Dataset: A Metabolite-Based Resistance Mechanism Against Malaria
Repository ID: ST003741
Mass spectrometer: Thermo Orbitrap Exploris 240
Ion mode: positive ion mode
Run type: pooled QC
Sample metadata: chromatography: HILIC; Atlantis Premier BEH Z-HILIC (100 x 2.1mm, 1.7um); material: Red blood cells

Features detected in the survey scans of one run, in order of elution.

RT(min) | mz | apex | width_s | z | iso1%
17.29 | 892.7028 | 1.3e5 | 17 | - | -
17.29 | 893.7047 | 1.2e5 | 9 | - | -
17.29 | 848.3290 | 1.1e5 | 12 | - | -
17.29 | 801.1035 | 1.1e5 | 7 | - | -
17.29 | 128.0704 | 8.4e4 | 21 | - | -
17.31 | 841.9436 | 3.0e5 | 16 | - | -
17.31 | 888.2917 | 2.9e5 | 24 | - | -
17.31 | 896.5239 | 2.6e5 | 26 | - | -
17.31 | 799.8398 | 2.2e5 | 6 | - | -
17.31 | 896.2899 | 1.8e5 | 9 | - | -
17.31 | 844.9974 | 1.6e5 | 14 | - | -
17.31 | 843.0551 | 1.5e5 | 12 | - | -
17.31 | 840.8318 | 1.5e5 | 10 | - | -
17.31 | 890.2326 | 1.4e5 | 18 | - | -
17.31 | 887.5836 | 1.4e5 | 7 | 1 | 86
17.31 | 845.1084 | 1.3e5 | 15 | - | -
17.31 | 888.7626 | 1.3e5 | 10 | - | -
17.31 | 891.6451 | 1.2e5 | 9 | - | -
17.31 | 858.3943 | 1.0e5 | 8 | - | -
17.31 | 840.1103 | 8.6e4 | 5 | - | -
17.32 | 888.2337 | 3.5e5 | 7 | - | -
17.32 | 889.7042 | 2.8e5 | 8 | - | -
17.32 | 795.4719 | 2.0e5 | 7 | - | -
17.32 | 797.6835 | 1.9e5 | 6 | - | -
17.32 | 887.6425 | 1.6e5 | 23 | - | -
17.32 | 836.9970 | 1.4e5 | 9 | - | -
17.32 | 723.0967 | 1.2e5 | 14 | - | -
17.32 | 795.3142 | 1.2e5 | 14 | - | -
17.32 | 832.2706 | 1.0e5 | 10 | - | -
17.34 | 779.7910 | 2.3e5 | 5 | - | -
17.34 | 857.7689 | 2.1e5 | 6 | - | -
17.34 | 846.1647 | 2.0e5 | 10 | - | -
17.34 | 888.4691 | 1.9e5 | 7 | - | -
17.34 | 839.4435 | 1.5e5 | 17 | - | -
17.34 | 721.5740 | 1.4e5 | 8 | - | -
17.34 | 755.1504 | 1.3e5 | 6 | - | -
17.34 | 837.2209 | 1.2e5 | 7 | - | -
17.34 | 897.7594 | 1.1e5 | 8 | - | -
17.34 | 893.6458 | 1.0e5 | 6 | - | -
17.35 | 887.3495 | 1.6e5 | 10 | - | -
17.35 | 760.1972 | 1.5e5 | 10 | - | -
17.35 | 838.0521 | 1.4e5 | 8 | - | -
17.35 | 895.2881 | 1.1e5 | 10 | - | -
17.37 | 839.5529 | 1.9e5 | 5 | - | -
17.37 | 846.8272 | 1.8e5 | 7 | - | -
17.37 | 802.3653 | 1.7e5 | 9 | - | -
17.37 | 797.9469 | 1.6e5 | 6 | - | -
17.37 | 149.9525 | 1.1e5 | 34 | - | -
17.37 | 758.5507 | 1.1e5 | 12 | - | -
17.39 | 888.1151 | 2.3e5 | 42 | - | -
17.39 | 190.9790 | 2.2e5 | 49 | - | -
17.39 | 796.0518 | 2.1e5 | 16 | - | -
17.39 | 721.4303 | 2.0e5 | 9 | - | -
17.39 | 846.1072 | 1.3e5 | 10 | 1 | 66
17.39 | 758.2489 | 1.1e5 | 8 | - | -
17.39 | 887.1151 | 7.3e4 | 6 | - | -
17.40 | 795.4196 | 1.7e5 | 9 | - | -
17.40 | 721.5258 | 1.6e5 | 5 | - | -
17.40 | 846.8857 | 1.5e5 | 11 | - | -
17.40 | 893.8764 | 1.4e5 | 6 | - | -
17.40 | 889.9396 | 1.3e5 | 7 | - | -
17.40 | 895.5821 | 1.2e5 | 7 | - | -
17.40 | 799.8921 | 1.1e5 | 6 | - | -
17.40 | 889.4698 | 7.4e4 | 6 | - | -
17.42 | 805.6346 | 1.7e5 | 25 | - | -
17.42 | 756.4994 | 1.1e5 | 6 | - | -
17.42 | 892.4124 | 1.0e5 | 8 | - | -
17.42 | 889.0568 | 8.4e4 | 9 | - | -
17.43 | 858.5042 | 1.4e5 | 11 | - | -
17.43 | 837.2764 | 1.4e5 | 9 | - | -
17.43 | 117.1384 | 7.3e4 | 16 | - | -
17.48 | 69.0446 | 6.8e4 | 53 | - | -
17.48 | 893.6439 | 6.2e4 | 7 | - | -
17.49 | 794.6802 | 8.6e4 | 5 | - | -
17.49 | 799.0006 | 8.2e4 | 5 | - | -
17.51 | 194.1172 | 3.2e5 | 24 | - | -
17.51 | 374.3008 | 7.1e4 | 47 | - | -
17.52 | 116.1068 | 1.1e5 | 29 | - | -
17.52 | 838.2204 | 6.7e4 | 5 | - | -
17.52 | 210.1961 | 6.4e4 | 87 | - | -
17.55 | 115.1228 | 5.4e5 | 24 | 1 | 7
17.55 | 113.1071 | 5.0e5 | 34 | - | -
17.55 | 143.1541 | 1.1e5 | 25 | - | -
17.57 | 157.1333 | 1.2e5 | 88 | - | -
17.63 | 184.1805 | 2.0e5 | 30 | - | -
17.63 | 167.1540 | 1.4e5 | 26 | - | -
17.63 | 182.1649 | 1.2e5 | 33 | - | -
17.63 | 156.1493 | 8.9e4 | 23 | - | -
17.65 | 102.1275 | 3.1e5 | 72 | - | -
17.65 | 139.1228 | 2.3e5 | 31 | 1 | 10
17.65 | 159.1490 | 6.4e4 | 28 | - | -
17.69 | 194.1172 | 2.8e5 | 4 | - | -
17.77 | 194.1172 | 2.8e5 | 41 | - | -
18.08 | 111.0914 | 5.7e5 | 18 | - | -
18.16 | 113.1071 | 3.9e5 | 67 | - | -
18.39 | 111.0914 | 5.6e5 | 4 | - | -
18.43 | 111.0914 | 5.2e5 | 4 | - | -
18.43 | 114.0659 | 2.4e5 | 10 | - | -
18.48 | 194.1171 | 1.4e5 | 4 | - | -
18.50 | 239.1485 | 3.0e5 | 10 | - | -
18.73 | 239.1485 | 3.5e5 | 17 | - | -
18.76 | 194.1172 | 1.5e5 | 16 | - | -
18.93 | 194.1172 | 1.5e5 | 14 | - | -
19.14 | 194.1172 | 1.5e5 | 16 | - | -
19.36 | 194.1172 | 1.5e5 | 9 | - | -
19.46 | 85.0758 | 3.2e5 | 4 | - | -
19.59 | 74.0972 | 1.6e5 | 7 | - | -
19.60 | 194.1172 | 1.6e5 | 14 | - | -
19.75 | 194.1171 | 1.6e5 | 10 | - | -
19.86 | 194.1171 | 1.7e5 | 4 | - | -
19.89 | 239.1485 | 4.4e5 | 72 | - | -
19.92 | 194.1171 | 1.7e5 | 6 | - | -
